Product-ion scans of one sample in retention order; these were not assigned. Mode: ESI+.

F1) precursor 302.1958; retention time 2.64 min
267.1585=63,263.0796=3,249.1480=48,245.0690=7,231.1377=12,213.1268=4,209.1169=100,207.1377=8,203.1427=2,197.1169=5,191.1063=9,189.1273=8,185.1168=4,171.1160=3,167.1064=15,163.1112=2,155.1064=3,149.0959=5,141.0908=4,139.1114=4,127.0753=5,125.0960=4,125.0596=3,123.0804=5,121.1012=6,111.0804=2,107.0857=3,101.0600=4

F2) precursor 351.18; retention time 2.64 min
351.1770=100,333.2055=1,333.1667=4,333.1291=1,315.1942=1,293.1727=1,293.1354=1,223.1313=1,209.1169=1,205.1220=1,195.1006=1,195.0654=1,189.1267=1,183.1015=1,177.0544=22,167.1067=1,165.0903=1,153.0903=1,149.0960=1,145.1006=1,145.0282=7,135.0805=1,125.0960=1,125.0599=1,123.0804=1,117.0334=1,109.0648=1,105.0338=1

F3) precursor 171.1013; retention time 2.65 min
153.0905=3,135.0802=10,125.0961=100,117.0698=3,111.0805=8,107.0857=66,105.0703=4,101.0966=7,101.0597=3

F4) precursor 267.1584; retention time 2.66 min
267.1575=25,249.1479=26,231.1375=12,213.1271=5,209.1169=100,207.1378=10,203.1429=3,197.1168=6,191.1064=19,189.1271=10,173.0960=4,171.1165=5,167.1064=12,163.1115=6,149.0960=10,145.1010=3,141.0907=3,139.1114=4,139.0749=4,135.0805=4,129.0546=3,125.0597=8,123.0805=7,121.1012=9,111.0806=5,109.1015=3,107.0858=5,101.0601=6

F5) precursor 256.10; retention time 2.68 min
246.0735=2,245.1385=2,245.0692=47,237.0642=5,227.0586=17,221.1175=5,215.0226=2,203.1070=3,197.0118=7,181.0381=10,171.0668=4,171.0490=9,163.0276=61,152.0412=13,149.0596=12,145.0170=10,143.0358=50,134.0307=3,125.0960=2,119.0016=4,109.0650=2,106.0373=4,105.0338=100,101.0600=2,100.9915=3

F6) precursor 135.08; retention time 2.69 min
135.0804=100,119.0854=3,117.0700=15,115.0543=4,109.1014=1,109.0651=3,107.0858=56,107.0494=5,105.0701=6

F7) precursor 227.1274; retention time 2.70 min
227.1273=100,209.1531=2,209.1174=3,191.1067=5,189.1117=21,181.1219=4,171.1013=17,167.0700=2,163.1115=11,153.1273=2,153.0906=7,151.1121=2,149.0959=2,145.1012=3,139.1114=7,135.1167=5,135.0802=6,133.1012=2,125.0961=47,125.0600=2,123.0806=5,121.1012=19,119.0857=5,111.0437=2,109.1011=10,107.0856=13,107.0492=2,105.0698=2

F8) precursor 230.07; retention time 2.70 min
215.0224=14,207.0537=13,197.0119=37,181.0379=6,179.0012=9,163.0276=30,149.0595=16,145.0171=7,110.1048=6,109.1015=3,106.0369=4,105.0338=100

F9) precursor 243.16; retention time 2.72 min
225.1478=18,207.1379=29,197.1166=10,189.0913=10,183.1377=100,179.1427=14,179.1066=22,165.1272=68,161.0960=26,151.1114=23,149.0960=11,147.1166=45,139.0751=18,137.1323=45,137.0961=13,133.1011=54,127.0753=18,125.0963=11,123.1169=43,123.0805=16,121.1012=25,119.0856=21,111.0806=41,109.1014=41,109.0650=16,107.0857=36,105.0701=40,101.0601=12

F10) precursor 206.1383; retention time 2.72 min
189.1118=100,171.1012=51,153.0906=7,143.1068=7,135.0803=5,125.0961=68,107.0858=8

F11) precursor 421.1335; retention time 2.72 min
403.1227=9,383.1637=24,377.1433=71,375.1260=2,359.1326=100,341.1221=47,339.1063=2,323.1115=28,321.0945=3,293.0857=33,279.0697=8,275.0748=5,269.0494=40,257.0640=2,251.0838=3,251.0388=8,233.0756=7,189.1120=7,171.1011=3,135.0804=3,125.0960=13,109.1014=6,107.0857=5

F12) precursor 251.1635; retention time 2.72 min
251.1632=87,233.1528=65,233.0284=63,215.1429=36,213.0234=32,197.1321=17,193.1222=23,191.1425=29,175.1115=61,173.1321=24,169.1221=100,157.1011=23,151.1116=58,149.0960=24,147.1166=26,145.1011=26,135.0804=44,133.1011=80,125.0961=75,123.0804=63,119.0856=17,116.9663=20,113.0598=19,111.0806=50,109.1014=16,109.0650=36,107.0857=36,105.0701=31

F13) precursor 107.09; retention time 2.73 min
105.0701=100,105.0451=7,103.0544=2

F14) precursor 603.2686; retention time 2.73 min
415.1632=100,397.1533=3,263.0797=50,245.0692=86,227.0582=11

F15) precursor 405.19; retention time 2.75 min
405.1879=17,387.1284=2,323.1277=3,201.0908=2,193.0856=23,187.0750=3,181.0855=7,179.0700=3,175.0751=2,173.0599=2,167.0700=100,163.0750=18,161.0594=11,151.0752=4,147.0439=2,137.0594=3,133.0647=4,131.0491=6,107.0493=5

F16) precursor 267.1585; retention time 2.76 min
267.1568=23,249.1480=46,231.1376=24,213.1270=8,209.1169=100,207.1376=23,203.1428=5,191.1063=30,189.1271=23,185.1320=5,173.0959=10,171.1164=9,167.1064=17,163.1115=8,149.0960=13,145.1009=7,141.0908=13,139.0751=8,135.0803=8,125.0960=16,125.0597=12,123.0804=17,121.1014=9,119.0855=5,111.0806=12,109.0651=8,107.0858=7,101.0600=8

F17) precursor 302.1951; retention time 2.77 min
267.1586=69,249.1481=91,231.1376=23,213.1272=7,209.1169=100,207.1377=16,203.1430=4,197.1165=5,191.1063=14,189.1271=14,171.1166=4,167.1066=13,164.1151=3,163.1117=3,155.1064=4,149.0961=5,141.0908=9,139.1116=5,139.0752=4,135.0803=5,127.0753=4,125.0961=8,123.0806=8,121.1012=7,111.0805=4,109.0649=3,107.0856=3,101.0600=4

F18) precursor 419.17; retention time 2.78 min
383.1481=12,368.1247=5,351.1217=8,343.1166=10,336.0991=3,330.1090=100,323.1265=6,319.0966=3,315.0855=45,308.1032=4,307.0959=4,291.1008=7,279.1001=3,271.0959=4,263.1061=5,247.0961=12,219.1013=3,217.0855=31,205.0855=37,203.0698=5,190.0621=7,187.0750=7,173.0595=32,167.0700=48,161.0593=4,159.0802=6,145.0645=7,107.0493=7

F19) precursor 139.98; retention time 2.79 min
139.9820=64,125.0235=2,122.1046=11,116.9663=100

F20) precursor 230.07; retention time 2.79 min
215.0222=14,207.0536=14,197.0118=35,181.0378=5,179.0011=12,163.0274=30,149.0595=16,145.0170=6,119.0019=3,110.1046=5,106.0370=3,105.0337=100,100.9911=2

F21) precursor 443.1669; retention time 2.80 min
291.0335=13,273.0230=15,247.0076=5,233.0780=100,149.0595=12,105.0337=6

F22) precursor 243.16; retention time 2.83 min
225.1478=26,207.1380=34,189.1277=12,187.1329=16,183.1378=100,179.1429=20,179.1069=11,165.1272=76,161.0957=13,151.1115=14,147.1166=47,139.0751=26,137.1323=57,137.0961=14,133.1010=38,127.0753=24,125.0958=13,123.1168=60,123.0805=18,121.1013=21,119.0856=14,111.0806=61,109.1013=19,109.0651=19,107.0858=32,105.0702=37,105.0337=26,101.0602=15

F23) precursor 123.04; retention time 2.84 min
105.0702=2,105.0338=100

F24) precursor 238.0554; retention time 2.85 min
238.0551=11,220.9893=7,215.0392=10,212.9841=17,197.0118=2,195.0105=2,194.9738=4,182.9736=4,176.9996=2,163.0281=3,150.9839=17,149.0595=54,139.9821=2,116.9660=2,106.0369=3,105.0337=100

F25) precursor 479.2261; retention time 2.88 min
347.1642=2,305.1543=2,281.1527=2,269.1013=5,233.0802=3,229.1216=2,215.0699=3,211.1114=6,203.0697=4,199.0751=4,187.1115=28,185.0957=4,175.0751=3,173.0957=3,173.0594=12,171.0800=5,161.0958=7,159.0799=3,157.0645=8,149.0595=13,147.0802=11,145.0645=6,133.0647=23,131.0491=11,121.0648=4,107.0494=100

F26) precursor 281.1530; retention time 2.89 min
187.1115=40,173.0959=3,161.0959=17,147.0802=37,145.0645=5,133.0647=63,121.0648=6,107.0494=100,105.0704=2

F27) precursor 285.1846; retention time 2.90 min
285.1847=100,267.1731=14,249.1846=32,239.1790=100,229.1217=29,211.1479=22,199.0961=11,197.1322=21,191.1065=18,183.1166=30,181.1220=51,165.1274=16,163.1115=52,159.1165=14,157.1009=13,155.1063=16,151.1116=15,147.1167=14,145.1010=27,135.1166=11,133.1010=17,131.0855=19,127.1117=26,121.1013=17,119.0857=18,109.1015=21,107.0858=44,105.0701=18

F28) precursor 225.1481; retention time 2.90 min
225.1478=37,207.1377=100,189.1271=27,189.0905=21,179.1427=19,179.1063=20,165.1271=22,161.0958=32,151.1116=18,149.0960=32,147.1166=23,139.0751=26,137.0960=20,133.1011=43,127.0753=15,125.0960=16,125.0598=18,123.0805=19,121.1012=20,121.0649=17,119.0856=26,111.0807=29,109.1014=16,109.0649=17,109.0287=27,107.0858=26,105.0701=23,105.0338=22

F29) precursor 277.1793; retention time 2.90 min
277.1781=47,259.1691=27,254.0565=49,201.1635=30,199.1477=23,191.1063=22,173.1323=44,159.1166=38,157.1013=26,149.1324=39,149.0960=35,147.1166=44,145.1011=28,139.1116=23,137.0960=26,135.0805=33,133.1011=65,125.0957=22,125.0598=100,123.0805=25,121.1012=44,121.0649=23,119.0856=40,111.0808=21,109.1014=66,109.0648=24,107.0858=42,105.0701=24

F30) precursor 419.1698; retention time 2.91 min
401.1570=5,383.1481=2,351.1218=4,330.1090=3,323.1271=4,291.1007=3,263.1043=2,253.1062=4,247.0961=3,235.0954=2,221.0802=3,219.1008=3,217.0859=3,209.0804=3,207.0648=6,205.0857=2,195.0647=3,193.0857=21,175.0751=4,167.0700=100,161.0595=45,137.0595=2,133.0647=8,107.0494=3,105.0701=4

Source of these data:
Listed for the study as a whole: Homo sapiens, Felis catus
Acquired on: qExactive
Study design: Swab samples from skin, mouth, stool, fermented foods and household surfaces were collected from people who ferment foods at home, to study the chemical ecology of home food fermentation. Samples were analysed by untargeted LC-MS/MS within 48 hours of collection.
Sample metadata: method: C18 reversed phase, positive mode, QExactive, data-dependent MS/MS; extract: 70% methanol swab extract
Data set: Fermentation Festival Samples GNPS
